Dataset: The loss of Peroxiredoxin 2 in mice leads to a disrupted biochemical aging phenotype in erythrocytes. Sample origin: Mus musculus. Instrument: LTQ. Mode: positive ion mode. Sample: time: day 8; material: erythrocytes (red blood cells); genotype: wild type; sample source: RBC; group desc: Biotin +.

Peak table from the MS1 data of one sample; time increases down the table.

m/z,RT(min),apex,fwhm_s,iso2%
724.1,4.73,1.0e4,2,-
587.3,4.73,5.8e4,2,-
411.7,4.73,4.2e4,15,-
729.5,4.73,3.6e4,2,-
592.4,4.73,2.9e4,2,-
590.3,4.73,1.8e4,2,-
578.8,4.73,1.6e4,3,-
582.8,4.73,1.5e4,3,-
356.2,4.73,9.5e3,5,-
963.4,4.73,8.6e3,2,-
347.2,4.73,8.0e3,6,-
349.2,4.73,7.4e3,5,-
424.1,4.73,6.9e3,3,-
596.1,4.74,6.6e4,2,-
599.5,4.74,5.6e4,2,-
489.3,4.74,4.8e4,2,-
744.8,4.74,3.6e4,2,-
580.1,4.74,3.4e4,3,-
583.9,4.74,3.3e4,2,-
740.5,4.74,3.2e4,2,-
725.3,4.74,2.1e4,2,-
222.3,4.74,2.0e4,3,-
731.9,4.74,1.5e4,2,-
721.1,4.74,9.3e3,4,-
609.4,4.75,4.6e4,2,-
601.5,4.75,4.6e4,2,-
747.1,4.75,2.0e4,2,-
467.0,4.75,1.5e4,3,-
474.2,4.75,8.0e3,6,-
373.8,4.75,6.8e3,5,-
755.9,4.75,4.2e4,2,-
598.0,4.75,4.0e4,2,-
610.2,4.75,3.9e4,2,-
762.6,4.75,3.7e4,2,-
751.7,4.75,3.0e4,2,-
619.6,4.75,2.6e4,2,-
758.1,4.75,2.1e4,2,-
768.0,4.75,1.8e4,2,-
606.9,4.76,4.2e4,2,-
506.0,4.76,9.0e3,1,-
778.0,4.77,4.9e4,2,-
533.4,4.77,4.4e4,2,-
618.5,4.77,3.3e4,3,-
527.5,4.77,3.0e4,2,-
523.2,4.77,2.2e4,3,-
780.4,4.77,1.8e4,2,-
517.4,4.77,1.1e4,4,-
512.1,4.77,1.1e4,3,-
494.2,4.77,7.4e3,8,-
633.2,4.77,5.4e4,3,-
624.5,4.77,4.3e4,2,-
627.9,4.77,4.1e4,3,-
524.7,4.77,2.1e4,6,-
188.1,4.78,7.0e4,2,-
637.6,4.78,6.7e4,3,-
810.7,4.78,5.8e4,2,-
315.1,4.78,5.0e4,2,-
631.2,4.78,4.8e4,2,-
307.1,4.78,4.6e4,2,-
547.3,4.78,2.9e4,2,-
552.6,4.78,2.8e4,2,-
538.1,4.78,2.7e4,2,-
539.2,4.78,2.6e4,1,-
308.2,4.78,1.9e4,2,-
790.7,4.78,1.8e4,1,-
259.1,4.78,1.5e4,20,-
265.1,4.78,1.5e4,2,-
439.2,4.78,1.0e4,7,-
351.1,4.78,8.1e3,4,-
435.6,4.78,7.6e3,2,-
810.9,4.79,6.5e4,3,-
804.0,4.79,5.9e4,2,-
539.8,4.79,4.0e4,2,-
193.2,4.79,2.3e4,4,-
532.5,4.79,2.2e4,3,-
159.2,4.79,2.1e4,75,-
260.0,4.79,1.9e4,2,-
801.7,4.79,1.5e4,2,-
554.0,4.79,6.6e4,2,-
546.7,4.79,5.4e4,2,-
832.8,4.79,4.9e4,1,-
813.3,4.79,2.9e4,3,-
824.2,4.79,2.7e4,2,-
834.3,4.79,2.6e4,2,-
277.2,4.79,1.6e4,2,-
560.0,4.80,6.9e4,2,-
686.7,4.80,6.0e4,3,-
554.9,4.80,4.1e4,2,-
835.4,4.80,3.6e4,2,-
842.7,4.80,2.5e4,2,-
431.3,4.80,1.3e4,2,-
865.8,4.81,6.7e4,2,-
255.3,4.81,6.3e4,2,-
272.1,4.81,5.0e4,2,-
844.2,4.81,4.9e4,3,-
266.3,4.81,3.8e4,2,-
846.4,4.81,3.3e4,2,-
323.5,4.81,3.2e4,4,-
853.3,4.81,2.7e4,2,-
863.3,4.81,2.3e4,2,-
831.7,4.81,2.2e4,2,-
874.7,4.81,1.6e4,3,-
400.4,4.81,8.4e3,2,-
577.5,4.81,6.3e4,3,-
707.4,4.81,5.3e4,3,-
868.3,4.81,4.7e4,2,-
310.2,4.81,1.1e4,14,-
392.5,4.81,7.9e3,3,-
369.3,4.81,7.7e3,4,-
576.5,4.82,6.9e4,4,-
894.3,4.82,6.0e4,2,-
603.4,4.82,4.6e4,3,-
879.3,4.82,3.8e4,1,-
886.4,4.82,2.2e4,1,-
506.9,4.82,1.5e4,2,-
341.1,4.83,1.3e4,4,-
342.2,4.83,1.2e4,3,-
470.3,4.83,1.1e4,4,-
926.4,4.83,6.1e4,2,-
892.6,4.83,3.6e4,3,-
930.6,4.83,1.7e4,2,-
747.8,4.84,7.0e4,2,-
549.1,4.84,6.1e4,2,-
532.0,4.84,4.8e4,3,-
538.3,4.84,4.4e4,2,-
921.5,4.84,3.5e4,4,-
537.2,4.84,2.8e4,3,-
282.3,4.84,2.6e4,2,-
899.7,4.84,2.3e4,3,-
306.2,4.84,1.2e4,4,-
651.1,4.85,7.0e4,2,-
970.8,4.85,6.7e4,2,-
563.3,4.85,5.2e4,3,-
560.0,4.85,5.2e4,1,-
765.5,4.85,5.0e4,2,-
553.2,4.85,4.7e4,2,-
544.5,4.85,4.4e4,2,-
953.7,4.85,3.8e4,2,-
447.4,4.85,1.8e4,4,-
367.2,4.85,1.1e4,2,-
665.7,4.85,6.8e4,2,-
655.8,4.85,6.8e4,4,-
980.3,4.85,6.2e4,2,-
786.4,4.85,5.7e4,2,-
795.3,4.85,5.6e4,2,-
783.0,4.85,5.5e4,2,-
525.9,4.85,2.4e4,2,-
412.5,4.85,1.8e4,8,-
524.2,4.85,9.4e3,8,-
687.3,4.86,7.0e4,2,-
591.1,4.86,5.9e4,2,-
666.7,4.86,5.9e4,4,-
672.1,4.86,5.5e4,3,-
792.0,4.86,5.0e4,3,-
825.0,4.86,4.8e4,2,-
801.9,4.86,4.1e4,2,-
584.5,4.86,4.0e4,2,-
813.2,4.86,3.7e4,2,-
602.5,4.86,3.0e4,2,-
701.4,4.86,1.3e4,3,-
258.8,4.86,7.3e3,4,-
597.3,4.87,7.0e4,2,-
686.3,4.87,6.3e4,2,-
680.6,4.87,5.8e4,2,-
828.4,4.87,4.8e4,2,-
833.7,4.87,4.5e4,3,-
702.5,4.87,4.0e4,2,-
709.3,4.87,2.8e4,2,-
609.9,4.87,2.6e4,4,-
858.4,4.87,6.6e4,1,-
733.6,4.87,5.6e4,2,-
734.7,4.87,5.3e4,2,-
604.1,4.87,3.2e4,1,-
459.3,4.87,2.5e4,2,-
576.6,4.87,1.5e4,2,-
812.9,4.87,1.4e4,5,-
121.1,4.87,6.9e3,5,-
740.4,4.88,6.9e4,2,-
756.1,4.88,5.8e4,2,-
161.0,4.88,4.1e4,81,-
737.4,4.88,2.6e4,2,-
630.0,4.88,2.5e4,2,-
570.9,4.88,2.1e4,3,-
566.6,4.88,1.9e4,7,-
655.3,4.88,1.6e4,2,-
759.7,4.88,1.0e4,5,-
580.1,4.89,4.3e4,2,-
206.1,4.89,3.8e4,12,-
755.3,4.89,3.1e4,3,-
770.9,4.89,1.6e4,3,-
561.5,4.89,1.3e4,2,-
687.7,4.89,1.2e4,2,-
479.2,4.89,1.1e4,4,-
390.2,4.89,8.3e3,5,-
223.1,4.89,6.5e4,6,-
657.3,4.89,2.0e4,2,-
144.2,4.89,1.0e4,7,-
423.2,4.90,2.5e4,2,-
677.0,4.90,1.7e4,2,-
424.3,4.90,1.6e4,2,-
